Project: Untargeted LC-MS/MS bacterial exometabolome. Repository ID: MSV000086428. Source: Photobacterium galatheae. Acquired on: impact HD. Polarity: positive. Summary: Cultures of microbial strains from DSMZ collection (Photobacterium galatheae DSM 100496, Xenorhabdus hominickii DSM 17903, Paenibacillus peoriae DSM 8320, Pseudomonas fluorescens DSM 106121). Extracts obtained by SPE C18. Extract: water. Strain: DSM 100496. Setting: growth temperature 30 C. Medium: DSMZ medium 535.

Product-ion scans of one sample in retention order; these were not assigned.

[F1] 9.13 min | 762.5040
strong (>30%): 167.9474 760.4803 762.5070
medium (5-30%): 351.9825 395.1233 433.2494 437.2022 477.2165 478.9925 480.2364 540.8475 685.4338 686.4207 723.5087

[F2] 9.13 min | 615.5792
strong (>30%): 615.5793
medium (5-30%): 206.0211 253.0760 320.1003 369.1794 371.1123 385.1877 531.3895 534.9566 613.3051
weak (<5%): 161.8665

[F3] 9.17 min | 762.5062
strong (>30%): 760.4892 762.5057
medium (5-30%): 100.0678 167.9480 185.9615 441.2285 506.2600 685.4375
weak (<5%): 102.0838 120.9254 124.8993 163.9742 198.9469 301.1962 327.2125 413.1980 415.2133 478.2232 479.2318 480.2411 507.2601 519.2589 603.5269 619.4392 625.5179 704.4266 719.4633 723.4877

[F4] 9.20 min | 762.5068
strong (>30%): 760.4925 762.5060
medium (5-30%): 167.9480 185.9624 441.2308 506.2573
weak (<5%): 100.0690 102.0849 124.8990 163.9765 198.9476 299.1813 301.2014 327.2118 413.2031 415.2157 478.2203 480.2375 484.2740 507.2604 603.5333 619.4382 620.4439 625.5190 680.4210 685.4381 719.4625 720.4630

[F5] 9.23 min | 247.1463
strong (>30%): 124.0480
medium (5-30%): 107.0191 148.0534 149.0555 165.0829
weak (<5%): 83.0115 104.9490 189.0883

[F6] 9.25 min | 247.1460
strong (>30%): 124.0485
medium (5-30%): 83.0130 107.0194 125.0508 148.0528 165.0813
weak (<5%): 184.8633 189.0882

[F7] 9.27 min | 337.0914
strong (>30%): 80.8995 104.9495 107.0179 124.0482 184.8609 213.0890 230.1185 254.1195 337.0896
medium (5-30%): 109.0601 147.0547 148.0546 189.0925 231.1208 335.1725

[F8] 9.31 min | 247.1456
strong (>30%): 124.0482
medium (5-30%): 83.0140 107.0179 125.0524 148.0526 165.0806
weak (<5%): 80.8988 149.0570 189.0846

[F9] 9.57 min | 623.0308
strong (>30%): 540.0032 623.0327
medium (5-30%): 186.9658 228.9585 289.9246 351.9469 353.9441 393.9605 413.9696 415.9615 455.9806 475.9847 477.9828 541.0045 558.0125
weak (<5%): 291.9201 329.9455 331.9370 395.9591 457.9779

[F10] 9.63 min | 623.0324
strong (>30%): 540.0056 623.0328
medium (5-30%): 331.9413 351.9441 393.9617 413.9690 415.9641 455.9796 457.9814 475.9880 477.9832 541.0051 558.0151
weak (<5%): 289.9254 290.9350 329.9450 395.9605 478.9786

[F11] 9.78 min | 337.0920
strong (>30%): 98.9315 292.9686
medium (5-30%): 116.9464 134.9613 152.9722 250.9547 252.9501 256.9418 274.9555 293.9739 337.0935
weak (<5%): 100.9355 154.9308 170.9857 176.9079 196.9845 198.9619 206.9047 232.9411 234.9378 251.9499 275.9589 288.9054 294.9390 310.9782 316.9444

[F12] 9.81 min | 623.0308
strong (>30%): 540.0028 623.0315
medium (5-30%): 331.9425 393.9589 413.9665 415.9640 455.9788 475.9873 477.9842 478.9839 541.0026 558.0140
weak (<5%): 287.9291 289.9281 351.9476 457.9756 559.0157
